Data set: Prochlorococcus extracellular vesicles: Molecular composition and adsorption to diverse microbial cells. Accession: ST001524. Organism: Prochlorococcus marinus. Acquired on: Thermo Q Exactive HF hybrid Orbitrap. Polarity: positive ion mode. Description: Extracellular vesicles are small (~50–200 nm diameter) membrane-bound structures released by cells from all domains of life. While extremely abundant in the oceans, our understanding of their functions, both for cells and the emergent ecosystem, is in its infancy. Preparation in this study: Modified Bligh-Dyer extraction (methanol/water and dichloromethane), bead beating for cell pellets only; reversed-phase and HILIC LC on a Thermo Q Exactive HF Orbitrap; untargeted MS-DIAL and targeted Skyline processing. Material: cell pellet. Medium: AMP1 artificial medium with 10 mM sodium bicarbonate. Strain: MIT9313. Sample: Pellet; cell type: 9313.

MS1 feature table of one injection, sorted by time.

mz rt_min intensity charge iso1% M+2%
246.028 14.04 2.6e5 - - -
584.913 14.04 2.2e5 - - -
609.862 14.04 2.2e5 1 36 56
598.892 14.04 2.0e5 1 24 34
597.959 14.04 1.6e5 - - -
482.966 14.04 1.6e5 - - -
551.873 14.04 1.5e5 - - -
472.878 14.04 1.5e5 - - -
814.902 14.04 1.4e5 - - -
581.865 14.04 1.4e5 1 49 65
678.887 14.04 1.4e5 - - -
626.889 14.04 1.4e5 1 39 64
702.855 14.04 1.4e5 - - -
815.855 14.04 1.2e5 - - -
345.989 14.04 1.2e5 - - -
577.973 14.04 1.2e5 - - -
690.971 14.04 1.2e5 - - -
712.953 14.04 1.2e5 - - -
713.887 14.04 1.0e5 - - -
683.830 14.04 1.0e5 - - -
498.862 14.04 1.0e5 - - -
483.898 14.04 9.9e4 - - -
826.885 14.04 9.8e4 - - -
881.487 14.04 9.5e4 - - -
280.958 14.04 8.7e4 - - -
711.991 14.04 8.5e4 - - -
596.996 14.04 8.5e4 - - -
625.840 14.04 8.2e4 - - -
135.032 14.04 8.2e4 - - -
724.856 14.04 8.0e4 - - -
827.946 14.04 7.6e4 - - -
374.932 14.04 7.2e4 - - -
826.984 14.04 7.0e4 - - -
134.025 14.04 6.3e4 - - -
357.177 14.04 6.0e4 - - -
726.853 14.04 5.8e4 - - -
365.011 14.05 5.8e5 - - -
135.024 14.05 3.5e5 - - -
368.942 14.05 3.4e5 1 12 23
95.044 14.05 3.2e5 - - -
94.546 14.05 2.4e5 - - -
115.557 14.05 1.6e5 - - -
249.020 14.05 1.6e5 - - -
250.026 14.05 1.5e5 - - -
364.013 14.05 1.4e5 - - -
448.899 14.05 1.4e5 - - -
765.494 14.05 1.3e5 1 63 -
232.991 14.05 1.0e5 - - -
817.850 14.05 1.0e5 - - -
369.955 14.05 8.9e4 - - -
650.501 14.05 8.6e4 - - -
263.036 14.05 8.5e4 - - -
587.872 14.05 6.6e4 - - -
563.893 14.05 6.3e4 - - -
134.027 14.05 6.0e4 - - -
880.489 14.07 8.6e4 - - -
252.965 14.07 7.4e4 - - -
798.824 14.07 6.3e4 - - -
462.978 14.07 5.9e4 - - -
137.983 14.08 2.7e5 - - -
710.993 14.08 6.2e4 - - -
116.001 14.08 5.7e4 - - -
252.977 14.10 3.5e5 - - -
367.971 14.10 1.9e5 - - -
585.876 14.10 1.4e5 - - -
264.031 14.10 1.3e5 - - -
321.983 14.10 1.0e5 - - -
335.964 14.10 9.4e4 - - -
261.997 14.10 8.6e4 - - -
471.882 14.10 8.1e4 - - -
409.969 14.10 7.5e4 - - -
94.546 14.11 2.3e5 - - -
700.863 14.11 2.1e5 - - -
247.025 14.11 1.4e5 - - -
222.008 14.11 8.0e4 - - -
509.952 14.11 7.4e4 - - -
568.836 14.11 6.4e4 - - -
223.977 14.14 9.4e4 - - -
279.961 14.14 6.8e4 - - -
165.077 14.14 5.6e4 - - -
339.345 14.17 5.7e4 - - -
296.990 14.19 5.6e4 - - -
223.005 14.20 1.3e5 - - -
398.910 14.20 1.0e5 - - -
115.060 14.20 7.5e4 - - -
262.034 14.22 5.9e5 - - -
338.342 14.22 2.4e5 - - -
405.988 14.22 7.4e4 - - -
499.824 14.22 7.0e4 - - -
500.139 14.22 6.3e4 - - -
203.997 14.24 3.9e5 - - -
340.081 14.24 3.2e5 - - -
323.947 14.24 5.9e4 - - -
324.943 14.25 7.7e4 - - -
306.030 14.25 6.2e4 - - -
381.971 14.25 6.0e4 - - -
183.965 14.27 8.4e4 - - -
263.087 14.29 1.8e5 - - -
142.938 14.29 7.5e4 - - -
165.071 14.30 4.7e5 - - -
